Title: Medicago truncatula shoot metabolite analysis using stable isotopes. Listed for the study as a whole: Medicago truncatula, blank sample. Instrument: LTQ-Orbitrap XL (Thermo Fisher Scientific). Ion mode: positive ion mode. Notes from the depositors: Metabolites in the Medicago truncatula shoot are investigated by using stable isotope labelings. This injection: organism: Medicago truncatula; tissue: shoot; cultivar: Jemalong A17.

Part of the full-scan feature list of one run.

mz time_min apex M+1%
211.147 19.78 4.2e5 17
235.596 19.78 3.3e5 17
411.188 19.78 2.9e5 -
236.598 19.78 2.8e5 21
436.268 19.78 2.4e5 22
107.086 19.78 2.3e5 -
387.202 19.78 1.7e5 -
224.088 19.78 1.2e5 -
410.241 19.78 1.1e5 -
487.145 19.78 1.1e5 -
234.593 19.78 1.0e5 -
333.154 19.82 2.2e5 -
482.190 19.82 1.8e5 -
419.180 19.82 1.3e5 -
331.150 19.82 1.1e5 -
355.164 19.82 1.1e5 -
224.092 19.85 3.4e5 -
457.253 19.85 1.3e5 -
329.075 19.88 1.6e5 -
194.539 19.88 1.6e5 -
444.237 19.88 1.4e5 -
443.226 19.88 1.1e5 -
367.153 19.88 1.1e5 -
383.109 19.92 2.3e5 18
199.074 19.92 2.0e5 -
361.127 19.92 1.2e5 -
381.105 19.92 1.2e5 16
197.070 19.92 1.1e5 -
432.281 19.95 2.5e5 -
370.244 19.95 1.3e5 -
227.128 19.95 1.2e5 -
347.168 19.99 2.0e5 -
289.071 19.99 1.6e5 -
293.079 19.99 1.5e5 -
371.195 19.99 1.5e5 19
291.075 19.99 1.3e5 -
367.139 20.02 2.2e5 -
707.294 20.02 1.4e5 43
195.088 20.06 4.4e5 -
213.162 20.06 2.9e5 17
375.215 20.06 1.8e5 -
211.158 20.06 1.7e5 -
233.177 20.06 1.6e5 -
231.173 20.06 1.3e5 -
237.605 20.06 1.2e5 -
236.603 20.06 1.2e5 -
446.118 20.06 1.2e5 -
340.160 20.10 7.1e5 14
345.116 20.10 2.8e5 15
249.061 20.10 2.5e5 -
567.160 20.10 1.3e5 -
555.196 20.10 1.0e5 -
495.210 20.13 2.2e5 -
493.206 20.13 1.1e5 -
514.252 20.17 5.1e5 25
613.143 20.17 3.2e5 30
512.248 20.17 2.0e5 24
519.208 20.17 2.0e5 23
396.237 20.17 1.7e5 -
373.161 20.17 1.5e5 -
607.130 20.17 1.4e5 -
268.090 20.17 1.3e5 -
459.200 20.17 1.2e5 -
368.205 20.17 1.2e5 -
193.147 20.17 1.1e5 -
370.171 20.20 7.1e5 17
375.126 20.20 5.5e5 17
406.208 20.20 4.0e5 21
353.145 20.20 2.9e5 -
177.112 20.20 2.9e5 -
209.117 20.20 2.5e5 -
411.163 20.20 2.4e5 -
216.563 20.20 2.2e5 -
444.244 20.23 3.2e5 -
348.148 20.23 3.1e5 17
372.175 20.23 2.7e5 -
377.131 20.23 1.8e5 -
350.152 20.23 1.5e5 -
499.195 20.23 1.3e5 -
497.191 20.23 1.3e5 -
265.165 20.23 1.2e5 -
456.213 20.27 5.1e5 23
449.200 20.27 1.5e5 -
427.218 20.27 1.4e5 -
309.118 20.27 1.2e5 -
119.107 20.30 3.4e5 -
173.030 20.30 1.3e5 -
417.173 20.34 3.0e5 19
391.210 20.34 2.2e5 -
377.181 20.34 2.1e5 12
393.214 20.34 1.9e5 -
249.061 20.34 1.9e5 -
160.057 20.34 1.7e5 23
129.127 20.34 1.4e5 -
217.073 20.34 1.3e5 -
332.872 20.34 1.0e5 -
300.133 20.41 5.5e5 24
390.140 20.41 4.5e5 17
583.294 20.41 4.3e5 -
169.062 20.41 3.5e5 16
333.166 20.41 3.3e5 -
365.112 20.41 2.6e5 -
456.221 20.41 2.5e5 14
153.116 20.41 2.3e5 -
311.195 20.41 2.2e5 15
395.095 20.41 2.0e5 -
149.142 20.41 1.8e5 -
461.177 20.41 1.6e5 -
319.116 20.41 1.4e5 -
279.170 20.41 1.4e5 -
188.556 20.41 1.0e5 -
333.177 20.41 1.0e5 -
534.247 20.44 4.2e5 31
532.243 20.44 2.8e5 29
238.071 20.47 5.4e5 22
443.298 20.47 3.2e5 29
363.179 20.51 2.2e5 -
398.202 20.51 1.7e5 -
363.165 20.51 1.2e5 -
369.168 20.54 4.0e5 -
347.149 20.54 3.4e5 19
371.172 20.54 2.8e5 -
391.150 20.54 2.4e5 19
476.307 20.54 1.9e5 -
393.154 20.54 1.8e5 -
367.164 20.54 1.7e5 -
224.574 20.54 1.3e5 -
345.145 20.54 1.2e5 -
414.226 20.54 1.1e5 -
167.013 20.58 3.5e5 -
536.227 20.58 2.9e5 30
538.206 20.58 1.7e5 26
534.222 20.58 1.3e5 35
414.197 20.61 2.6e5 -
379.160 20.61 1.7e5 -
323.097 20.61 1.1e5 -
614.255 20.65 1.7e5 29
496.253 20.65 1.6e5 -
472.203 20.65 1.5e5 -
393.226 20.68 2.6e5 -
395.230 20.68 2.0e5 25
391.221 20.68 1.2e5 -
324.202 20.72 6.9e5 15
193.578 20.72 2.3e5 17
127.112 20.72 1.6e5 -
109.101 20.72 1.2e5 -
666.252 20.72 1.1e5 -
541.158 20.72 1.1e5 -
651.284 20.75 1.0e5 26
662.287 20.78 5.9e5 24
305.123 20.78 5.7e5 12
190.049 20.78 3.2e5 21
645.261 20.78 2.4e5 -
683.208 20.78 1.7e5 28
202.559 20.78 1.4e5 -
353.148 20.78 1.2e5 25
355.152 20.78 1.2e5 21
417.072 20.78 1.1e5 -
342.107 20.81 5.4e5 29
231.050 20.81 4.6e5 9
667.242 20.81 4.3e5 29
351.157 20.81 4.3e5 -
369.168 20.81 3.3e5 24
349.153 20.81 2.7e5 -
371.172 20.81 2.5e5 23
287.113 20.81 2.2e5 16
127.039 20.81 1.9e5 -
361.081 20.81 1.8e5 14
407.086 20.81 1.7e5 11
367.164 20.81 1.5e5 -
386.195 20.81 1.4e5 -
503.171 20.81 1.3e5 -
181.044 20.81 1.3e5 -
367.098 20.81 1.2e5 -
368.192 20.81 1.2e5 -
343.110 20.81 1.2e5 37
388.199 20.81 1.1e5 -
195.088 20.83 4.1e5 -
391.210 20.83 2.1e5 22
1013.426 20.83 1.5e5 -
1015.430 20.83 1.2e5 -
229.157 20.83 1.1e5 -
713.280 20.87 2.8e5 35
385.640 20.87 2.7e5 40
683.282 20.87 2.0e5 35
386.642 20.87 1.7e5 45
711.276 20.87 1.7e5 -
384.638 20.87 1.7e5 43
393.214 20.87 1.6e5 -
708.325 20.87 1.4e5 -
709.309 20.87 1.1e5 -
685.286 20.90 2.5e5 41
397.184 20.90 1.3e5 16
518.227 20.94 4.9e5 30
666.251 20.94 1.3e5 -
516.223 20.94 1.3e5 -
360.129 20.94 1.0e5 -
449.143 20.97 4.3e5 -
324.202 20.97 3.5e5 19
218.102 20.97 2.8e5 -
447.139 20.97 2.2e5 -
193.578 20.97 1.9e5 19
550.250 20.97 1.8e5 -
466.169 20.97 1.7e5 -
456.233 20.97 1.6e5 -
631.214 20.97 1.2e5 -
127.112 20.97 1.1e5 -
109.101 20.97 1.0e5 -
471.125 20.97 1.0e5 -
481.158 21.01 3.0e5 16
479.154 21.01 1.9e5 -
501.152 21.01 1.5e5 -
499.147 21.01 1.1e5 -
569.321 21.05 3.8e5 63
175.148 21.05 1.5e5 -
505.123 21.05 1.1e5 -
279.171 21.09 3.1e5 18
378.140 21.09 1.7e5 -
211.147 21.09 1.6e5 -
326.181 21.09 1.5e5 -
209.142 21.09 1.5e5 -
383.095 21.09 1.2e5 -
459.200 21.09 1.1e5 -
309.155 21.09 1.0e5 -
475.207 21.12 2.7e5 25
494.237 21.12 2.6e5 -
496.242 21.12 2.3e5 -
499.193 21.12 2.1e5 27
520.333 21.12 1.5e5 -
258.082 21.12 1.3e5 -
413.195 21.12 1.3e5 -
259.085 21.12 1.1e5 -
439.206 21.16 2.0e5 24
425.192 21.16 1.6e5 -
397.184 21.19 4.0e5 20
461.188 21.19 3.7e5 25
387.190 21.19 3.6e5 22
391.210 21.19 1.8e5 24
395.180 21.19 1.7e5 14
377.170 21.19 1.4e5 -
721.321 21.19 1.4e5 37
419.166 21.19 1.3e5 -
438.216 21.19 1.1e5 -
415.225 21.19 1.0e5 -
683.290 21.22 2.8e5 25
681.286 21.22 1.5e5 37
275.076 21.22 1.3e5 -
351.155 21.22 1.0e5 -
384.187 21.25 6.3e5 16
389.142 21.25 6.0e5 16
812.377 21.25 3.2e5 40
311.098 21.25 1.9e5 -
293.087 21.25 1.9e5 -
519.178 21.25 1.7e5 -
810.373 21.25 1.6e5 -
412.218 21.25 1.4e5 -
997.396 21.25 1.1e5 50
524.285 21.27 4.8e5 26
459.212 21.27 4.8e5 22
972.469 21.27 4.6e5 51
739.314 21.27 4.1e5 67
477.222 21.27 3.7e5 24
499.704 21.27 3.4e5 -
153.116 21.27 3.1e5 12
169.148 21.27 2.9e5 12
977.424 21.27 2.3e5 92
329.069 21.27 2.2e5 -
443.205 21.27 2.1e5 19
108.720 21.27 2.1e5 -
108.498 21.27 2.0e5 -
492.245 21.27 1.9e5 29
979.928 21.27 1.7e5 62
175.148 21.27 1.6e5 -
525.195 21.27 1.6e5 24
193.148 21.27 1.5e5 -
556.263 21.27 1.2e5 22
978.926 21.27 1.2e5 -
613.285 21.27 1.2e5 25
522.280 21.27 1.2e5 32
173.133 21.27 1.2e5 -
738.312 21.30 3.1e5 66
519.186 21.30 2.3e5 -
258.088 21.30 2.1e5 27
441.201 21.30 1.9e5 26
233.177 21.30 1.8e5 19
534.142 21.30 1.6e5 52
498.242 21.30 1.6e5 -
498.273 21.30 1.6e5 -
498.236 21.30 1.2e5 -
737.310 21.30 1.2e5 69
517.182 21.30 1.2e5 -
523.191 21.30 1.2e5 -
231.173 21.32 1.1e5 -
280.606 21.35 2.5e5 30
301.165 21.35 1.0e5 -
435.164 21.38 1.8e5 -
452.190 21.38 1.7e5 -
279.604 21.38 1.5e5 24
269.098 21.38 1.1e5 -
218.102 21.41 6.1e5 10
357.116 21.41 4.8e5 19
391.224 21.41 1.1e5 -
552.222 21.41 1.1e5 -
374.229 21.48 5.0e5 17
218.069 21.48 4.9e5 -
393.176 21.48 2.0e5 18
217.067 21.48 2.0e5 -
375.165 21.48 1.7e5 -
435.131 21.48 1.6e5 -
527.154 21.48 1.5e5 27
536.227 21.48 1.5e5 26
105.018 21.48 1.3e5 -
251.065 21.51 6.4e5 -
417.162 21.51 5.5e5 19
576.266 21.51 3.2e5 28
231.050 21.51 3.0e5 9
412.207 21.51 2.9e5 19
559.239 21.51 1.9e5 -
581.221 21.51 1.5e5 -
359.159 21.51 1.3e5 -
442.242 21.51 1.2e5 -
323.088 21.51 1.2e5 -
319.610 21.51 1.1e5 -
109.101 21.51 1.1e5 -
187.044 21.54 1.3e5 -
274.069 21.58 6.2e5 13
175.039 21.58 2.2e5 17
234.076 21.58 1.8e5 -
104.034 21.58 1.8e5 -
359.120 21.58 1.0e5 -
477.211 21.61 5.1e5 24
365.085 21.65 5.5e5 15
211.542 21.65 5.2e5 23
475.206 21.65 1.8e5 32
499.193 21.65 1.5e5 -
501.197 21.65 1.4e5 25
211.147 21.65 1.4e5 -
209.142 21.65 1.3e5 -
316.568 21.65 1.2e5 26
630.300 21.68 6.0e5 29
628.295 21.68 4.6e5 28
461.216 21.68 3.1e5 19
635.255 21.68 2.0e5 -
633.251 21.68 1.7e5 -
479.226 21.68 1.6e5 31
459.212 21.68 1.4e5 -
626.291 21.68 1.4e5 -
494.237 21.68 1.1e5 31
384.187 21.72 3.6e5 14
349.150 21.72 3.6e5 18
471.269 21.72 3.0e5 19
389.142 21.72 2.8e5 -
166.034 21.72 1.7e5 -
521.223 21.72 1.6e5 -
556.261 21.72 1.6e5 -
134.045 21.72 1.4e5 -
186.547 21.72 1.3e5 17
539.234 21.72 1.1e5 -
691.299 21.75 4.0e5 40
689.295 21.75 2.7e5 40
435.164 21.75 1.9e5 -
452.190 21.75 1.5e5 -
687.290 21.75 1.4e5 40
518.228 21.78 5.1e5 32
530.228 21.78 5.0e5 28
289.165 21.78 3.5e5 16
389.183 21.78 3.1e5 18
468.245 21.78 3.0e5 21
422.216 21.78 3.0e5 20
223.122 21.78 2.4e5 -
385.175 21.78 2.1e5 18
473.200 21.78 1.6e5 22
528.223 21.78 1.6e5 29
516.223 21.78 1.1e5 -
424.220 21.81 5.8e5 20
387.179 21.81 5.7e5 20
402.140 21.81 5.1e5 14
370.244 21.81 4.7e5 16
342.213 21.81 4.1e5 16
227.130 21.81 3.3e5 -
429.176 21.81 3.0e5 24
673.300 21.81 2.8e5 37
426.225 21.81 2.8e5 19
163.133 21.81 2.5e5 -
445.141 21.81 2.1e5 24
671.295 21.81 1.7e5 39
431.180 21.81 1.5e5 45
427.171 21.81 1.5e5 -
407.194 21.81 1.2e5 -
366.201 21.85 4.9e5 19
187.122 21.85 1.2e5 -
321.145 21.88 5.0e5 20
184.086 21.88 4.1e5 9
371.157 21.88 2.9e5 20
305.138 21.88 2.6e5 14
201.565 21.88 1.3e5 -
167.107 21.88 1.2e5 -
297.097 21.91 5.8e5 13
333.167 21.91 3.7e5 15
345.131 21.91 3.2e5 17
